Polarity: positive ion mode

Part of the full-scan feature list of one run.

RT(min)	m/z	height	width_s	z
16.52	641.574	1.1e1	5	-
16.52	491.429	1.0e1	6	-
16.52	158.970	1.0e1	3	-
16.53	593.584	3.7e1	6	-
16.53	638.663	3.7e1	4	-
16.53	581.567	3.4e1	6	-
16.53	537.516	2.1e1	5	-
16.53	584.505	1.8e1	2	-
16.53	704.718	1.8e1	6	-
16.53	744.732	1.3e1	5	-
16.53	112.516	9.1e0	3	-
16.54	146.982	3.8e1	26	-
16.54	610.614	3.4e1	3	-
16.54	522.500	3.1e1	4	-
16.54	561.525	1.8e1	6	-
16.54	226.959	1.5e1	3	-
16.54	742.720	1.1e1	4	-
16.54	489.418	8.5e0	5	-
16.55	102.129	3.8e1	12	-
16.55	673.656	1.2e1	4	-
16.56	591.562	2.9e1	10	-
16.56	136.023	2.8e1	3	-
16.56	549.514	2.6e1	5	-
16.56	628.567	2.1e1	3	-
16.56	684.632	1.9e1	6	-
16.56	647.616	1.8e1	6	-
16.56	480.447	1.6e1	5	-
16.57	550.532	3.8e1	7	-
16.57	338.343	3.7e1	10	-
16.57	716.686	1.6e1	6	-
16.57	569.590	1.2e1	5	-
16.57	477.414	1.0e1	6	-
16.57	499.497	7.1e0	6	-
16.57	630.585	3.7e1	8	-
16.57	658.618	2.8e1	8	-
16.57	560.506	2.8e1	7	-
16.57	112.091	2.3e1	10	-
16.57	586.528	2.3e1	7	-
16.58	596.618	4.0e1	9	-
16.58	686.658	2.0e1	7	-
16.59	620.603	4.7e1	7	-
16.59	607.584	2.7e1	6	-
16.59	186.985	1.1e1	5	-
16.59	147.935	1.1e1	3	-
16.60	273.168	3.4e1	10	-
16.60	338.351	3.4e1	4	-
16.60	664.671	3.2e1	3	-
16.60	102.088	2.3e1	5	-
16.60	611.192	2.1e1	3	-
16.60	482.454	1.6e1	6	-
16.61	524.519	2.9e1	5	-
16.61	560.519	2.9e1	3	-
16.61	532.478	2.7e1	5	-
16.61	573.503	2.5e1	7	-
16.61	539.543	2.1e1	7	-
16.61	519.457	2.0e1	7	-
16.61	158.968	1.4e1	3	-
16.61	713.666	8.6e0	4	-
16.62	678.678	3.3e1	5	-
16.62	182.190	3.1e1	7	-
16.62	547.486	2.2e1	4	-
16.62	712.644	1.4e1	5	-
16.62	666.692	2.7e1	5	-
16.62	536.515	2.6e1	7	-
16.62	684.646	2.0e1	3	-
16.62	112.020	2.0e1	4	-
16.62	105.954	1.5e1	4	-
16.62	559.497	1.4e1	5	-
16.62	611.535	1.2e1	5	-
16.62	485.380	9.2e0	4	-
16.62	492.436	8.3e0	5	-
16.63	568.574	4.6e1	5	-
16.63	604.582	4.2e1	8	-
16.63	650.647	3.7e1	12	-
16.63	638.651	2.7e1	5	-
16.63	521.484	2.2e1	8	-
16.63	517.453	1.4e1	4	-
16.63	611.641	1.2e1	5	-
16.64	566.569	4.4e1	4	-
16.64	582.596	4.3e1	17	-
16.64	550.539	4.1e1	4	-
16.64	576.552	3.3e1	11	-
16.64	533.470	1.9e1	5	-
16.64	707.695	1.0e1	4	-
16.65	692.705	1.9e1	5	-
16.65	453.405	7.2e0	4	-
16.66	548.513	3.2e1	11	-
16.66	635.630	2.8e1	6	-
16.66	512.510	2.2e1	5	-
16.66	429.245	1.9e1	5	-
16.66	124.087	1.2e1	9	-
16.66	142.093	6.7e0	4	-
16.67	634.632	3.8e1	7	-
16.67	698.637	2.2e1	5	-
16.67	575.529	2.2e1	6	-
16.67	628.590	2.0e1	6	-
16.67	558.506	1.6e1	5	-
16.67	498.504	1.3e1	6	-
16.68	565.548	3.2e1	6	-
16.68	273.174	2.7e1	7	-
16.68	546.496	2.0e1	9	-
16.68	531.446	1.9e1	4	-
16.68	527.438	1.2e1	5	-
16.68	716.706	1.1e1	4	-
16.68	735.741	8.1e0	7	-
16.68	569.568	2.1e1	5	-
16.68	656.600	1.9e1	5	-
16.68	304.976	6.1e0	4	-
16.69	650.635	3.5e1	3	-
16.69	704.692	2.8e1	4	-
16.69	508.478	2.8e1	5	-
16.69	616.568	2.4e1	2	-
16.69	136.022	2.4e1	7	-
16.70	636.641	4.2e1	4	-
16.70	632.614	3.6e1	4	-
16.70	540.549	3.2e1	8	-
16.70	652.654	3.0e1	4	-
16.70	603.569	2.6e1	6	-
16.70	279.164	2.4e1	3	-
16.70	663.498	1.2e1	4	-
16.71	622.626	4.5e1	12	-
16.71	581.582	3.1e1	11	-
16.71	523.492	1.9e1	7	-
16.71	184.989	1.8e1	4	-
16.71	544.480	1.3e1	6	-
16.71	762.760	6.1e0	4	-
16.72	338.348	3.6e1	6	-
16.72	690.679	2.8e1	5	-
16.72	537.517	2.3e1	7	-
16.72	589.552	2.2e1	4	-
16.72	684.628	2.1e1	5	-
16.72	730.718	1.4e1	4	-
16.72	478.416	1.1e1	7	-
16.72	729.719	1.0e1	3	-
16.72	513.524	8.1e0	5	-
16.73	634.625	4.2e1	4	-
16.73	660.657	3.5e1	4	-
16.73	609.612	2.9e1	9	-
16.73	654.611	2.6e1	6	-
16.73	687.659	1.3e1	4	-
16.73	543.461	1.1e1	6	-
16.73	758.225	8.0e0	5	-
16.73	538.527	4.4e1	7	1
16.73	674.656	3.0e1	8	-
16.73	526.532	2.8e1	3	-
16.73	510.499	2.7e1	13	-
16.73	502.440	7.1e0	3	-
16.73	139.994	5.7e0	6	-
16.74	552.556	4.1e1	3	-
16.74	624.641	3.5e1	11	-
16.74	588.537	3.3e1	13	-
16.74	561.518	2.4e1	9	-
16.74	226.953	1.3e1	5	-
16.74	157.082	1.1e1	3	-
16.75	534.490	2.6e1	4	-
16.75	631.601	2.0e1	8	-
16.75	170.096	1.4e1	9	-
16.75	265.959	1.2e1	5	-
16.75	772.718	9.1e0	3	-
16.76	590.557	4.4e1	20	-
16.76	702.670	2.4e1	3	-
16.76	587.517	2.4e1	6	-
16.76	661.644	2.1e1	5	-
16.76	102.085	1.9e1	5	-
16.76	423.359	1.1e1	5	-
16.77	582.590	3.6e1	4	-
16.77	520.473	2.0e1	5	-
16.77	468.461	8.8e0	4	-
16.77	480.470	6.8e0	3	-
16.78	603.557	3.5e1	15	-
16.78	136.025	2.6e1	14	-
16.78	505.440	1.5e1	6	-
16.78	511.492	1.4e1	9	-
16.78	681.712	1.3e1	8	-
16.78	301.151	1.2e1	5	-
16.78	743.715	9.1e0	4	-
16.79	618.593	4.4e1	3	-
16.79	576.546	4.4e1	6	-
16.79	602.567	3.3e1	10	-
16.79	549.511	2.9e1	10	-
16.79	500.527	9.1e0	5	-
16.79	664.647	3.4e1	5	-
16.79	562.525	3.3e1	8	-
16.79	572.501	2.1e1	5	-
16.80	587.530	2.2e1	6	-
16.80	571.473	2.0e1	6	-
16.81	650.656	3.7e1	5	-
16.81	659.610	2.2e1	5	-
16.81	555.464	1.5e1	5	-
16.81	415.267	7.1e0	3	-
16.82	414.275	3.2e1	4	-
16.82	700.663	2.1e1	4	-
16.82	670.623	2.0e1	5	-
16.82	158.969	1.3e1	5	-
16.83	568.577	4.4e1	4	-
16.83	538.536	3.8e1	4	-
16.83	636.647	3.8e1	10	-
16.83	616.577	3.5e1	12	-
16.83	591.554	3.5e1	11	-
16.83	577.548	3.1e1	8	-
16.83	551.528	2.8e1	15	-
16.83	575.539	1.8e1	4	-
16.83	505.459	1.6e1	5	-
16.83	663.482	1.2e1	3	-
16.83	762.746	8.1e0	4	-
16.84	630.600	2.9e1	9	-
16.84	658.627	2.6e1	3	-
16.84	539.159	8.2e0	4	-
16.84	620.617	4.4e1	5	-
16.84	586.526	2.2e1	7	-
16.84	698.635	1.6e1	4	-
16.84	611.194	7.1e0	5	-
16.84	804.646	5.1e0	4	-
16.85	338.352	3.3e1	5	-
16.85	563.529	3.2e1	5	-
16.85	561.501	1.9e1	5	-
16.85	518.462	1.7e1	5	-
16.86	646.628	3.4e1	4	-
16.86	690.678	3.3e1	4	-
16.86	607.592	3.2e1	8	-
16.86	623.628	2.4e1	4	-
16.86	619.594	2.3e1	5	-
16.86	551.541	2.3e1	5	-
16.86	687.647	2.0e1	3	-
16.86	663.664	1.8e1	3	-
16.86	641.564	1.2e1	11	-
16.86	102.072	1.1e1	4	-
16.88	617.582	2.9e1	6	-
16.88	560.512	2.5e1	6	-
16.88	508.486	2.3e1	10	-
16.88	675.635	2.1e1	4	-
16.88	659.624	1.9e1	5	-
16.88	102.093	1.5e1	4	-
16.88	528.560	1.5e1	8	-
16.88	741.697	8.1e0	7	-
16.88	425.215	7.1e0	4	-
16.89	637.625	2.3e1	4	-
16.89	520.489	2.3e1	5	-
16.89	570.592	1.9e1	6	-
16.89	259.148	1.7e1	5	-
16.89	170.096	1.4e1	4	-
16.89	461.379	1.1e1	5	-
16.90	593.575	3.3e1	10	-
16.90	624.628	3.3e1	4	-
16.90	567.551	2.8e1	7	-
16.90	171.151	1.1e1	5	-
16.90	662.650	3.7e1	7	-
16.90	540.545	3.2e1	5	-
16.90	480.463	1.4e1	3	-
16.91	610.622	4.4e1	11	-
16.91	534.508	2.6e1	4	-
16.91	521.476	2.1e1	12	-
16.91	699.618	1.7e1	3	-
16.91	673.642	1.6e1	6	-
16.91	733.721	8.8e0	4	-
16.92	548.507	3.6e1	8	-
16.92	146.986	3.5e1	3	-
16.92	658.627	2.7e1	7	-
16.92	642.587	2.5e1	7	-
16.92	535.502	2.4e1	3	-
16.92	537.500	2.4e1	3	-
16.92	661.651	1.8e1	4	-
16.93	568.570	4.1e1	7	-
16.93	644.599	3.6e1	11	-
16.93	602.558	3.3e1	5	-
16.93	524.510	3.0e1	5	-
16.93	506.464	2.4e1	5	-
16.93	217.107	2.1e1	4	-
16.93	611.641	1.6e1	6	-
16.93	111.018	1.5e1	6	-
16.93	685.644	1.1e1	5	-
16.93	143.968	9.4e0	4	-
16.94	688.664	4.1e1	5	-
16.94	591.566	3.5e1	7	-
16.94	579.571	2.9e1	7	-
16.94	583.586	1.8e1	4	-
16.94	519.461	1.7e1	3	-
16.94	492.446	1.3e1	3	-
16.94	543.467	1.3e1	5	-
16.94	740.674	1.2e1	4	-
16.95	550.529	4.1e1	17	-
16.95	632.605	4.1e1	13	-
16.95	539.524	2.2e1	5	-
16.95	711.672	8.1e0	5	-
16.95	601.542	3.0e1	8	-
16.95	510.497	2.3e1	6	-
16.95	659.623	2.1e1	3	-
16.95	480.453	1.4e1	4	-
16.96	603.550	3.0e1	6	-
16.96	605.575	2.9e1	4	-
16.96	660.642	2.8e1	5	-
16.96	635.637	2.2e1	4	-
16.96	691.699	1.4e1	7	-
16.97	566.569	4.2e1	3	-
16.97	112.091	2.7e1	10	-
16.97	707.166	1.2e1	4	-
16.97	726.681	1.1e1	5	-
16.97	171.154	1.0e1	4	-
16.97	516.450	1.0e1	4	-
16.98	684.623	2.0e1	6	-
16.98	112.087	1.9e1	5	-
16.99	182.191	3.6e1	14	-
16.99	175.149	1.9e1	5	-
16.99	557.481	1.5e1	4	-
16.99	490.429	1.1e1	4	-
17.00	193.160	3.5e1	3	-
17.00	374.303	2.9e1	4	-
17.00	665.665	1.7e1	6	-
17.00	625.538	1.5e1	5	-
17.01	677.672	4.5e1	6	-
17.01	545.471	1.8e1	6	-
17.01	149.025	1.8e1	4	-
17.01	686.652	2.2e1	4	-
17.03	674.671	3.3e1	6	-
17.03	393.297	2.3e1	7	-
17.03	553.553	2.0e1	4	-
17.04	605.576	3.8e1	5	-
17.04	630.584	3.8e1	4	-
17.04	536.519	3.1e1	4	-
17.04	643.587	2.4e1	4	-
17.04	693.710	1.8e1	5	-
17.05	540.553	3.4e1	3	-
17.05	182.195	3.2e1	4	-
17.05	391.285	3.2e1	2	-
17.05	525.520	2.6e1	4	-
17.05	670.624	2.4e1	6	-
17.05	614.567	2.2e1	5	-
17.05	726.692	1.6e1	5	-
17.05	555.442	1.2e1	5	-
17.06	601.530	2.4e1	2	-
17.06	533.489	2.1e1	5	-
17.06	199.180	8.1e0	6	-
17.06	562.530	4.3e1	9	-
17.06	579.554	3.6e1	8	-
17.06	510.499	3.4e1	4	-
17.06	273.175	3.4e1	7	-
17.06	637.623	3.2e1	6	-
17.06	642.602	2.9e1	11	-
17.06	530.469	1.8e1	4	-
17.06	491.428	1.4e1	3	-
17.06	251.185	1.2e1	4	-
17.06	756.717	1.2e1	3	-
17.07	688.684	3.8e1	12	-
17.07	572.514	2.8e1	4	-
17.07	555.562	2.6e1	6	-
17.07	627.539	1.8e1	4	-
17.07	717.691	1.7e1	4	-
17.08	553.558	3.3e1	3	-
17.08	597.498	1.7e1	4	-
17.09	548.513	4.6e1	9	-
17.09	522.501	3.8e1	7	-
17.09	668.628	2.8e1	5	-
17.09	419.321	2.7e1	4	-
17.09	136.022	2.6e1	9	-
17.09	494.473	2.3e1	4	-
17.09	509.488	2.3e1	4	-
17.09	518.452	2.2e1	9	-
17.09	714.669	2.1e1	9	-
17.09	340.348	2.0e1	6	-
17.09	102.088	1.8e1	12	-
17.09	746.772	1.1e1	4	-
17.10	658.617	4.0e1	6	-
17.10	559.498	3.1e1	12	-
17.10	570.590	2.8e1	3	-
17.10	718.711	2.8e1	6	-
17.10	673.635	2.2e1	5	-
17.10	229.142	1.7e1	4	-
17.10	758.743	1.4e1	5	-
17.11	146.982	4.5e1	37	-
17.11	674.654	4.1e1	7	-
17.11	391.291	3.3e1	8	-
17.11	521.475	3.1e1	8	-
17.11	617.566	3.0e1	7	-
17.11	613.543	2.7e1	3	-
17.11	503.428	1.4e1	4	-
17.12	536.521	4.3e1	7	-
17.12	692.701	3.8e1	8	-
17.12	561.514	2.9e1	4	-
17.12	129.990	2.3e1	8	-
17.12	679.584	1.5e1	5	-
17.12	539.527	3.5e1	4	-
17.12	598.624	2.8e1	5	-
17.12	569.596	2.4e1	5	-
17.13	595.597	3.9e1	8	-
17.13	656.614	3.3e1	3	-
17.13	597.611	3.1e1	8	-
17.13	695.512	2.9e1	3	-
17.13	112.090	2.3e1	7	-
17.13	479.433	2.1e1	3	-
17.13	124.088	1.7e1	4	-
17.14	574.520	4.6e1	6	-
17.14	563.524	3.8e1	9	-
17.14	661.617	3.4e1	5	-
17.14	535.500	3.4e1	14	-
17.14	217.104	2.6e1	5	-
17.14	391.284	2.4e1	6	-
17.14	728.697	2.1e1	4	-
17.14	680.472	2.1e1	6	-
17.14	525.510	2.0e1	2	-
17.14	111.020	1.0e1	5	-
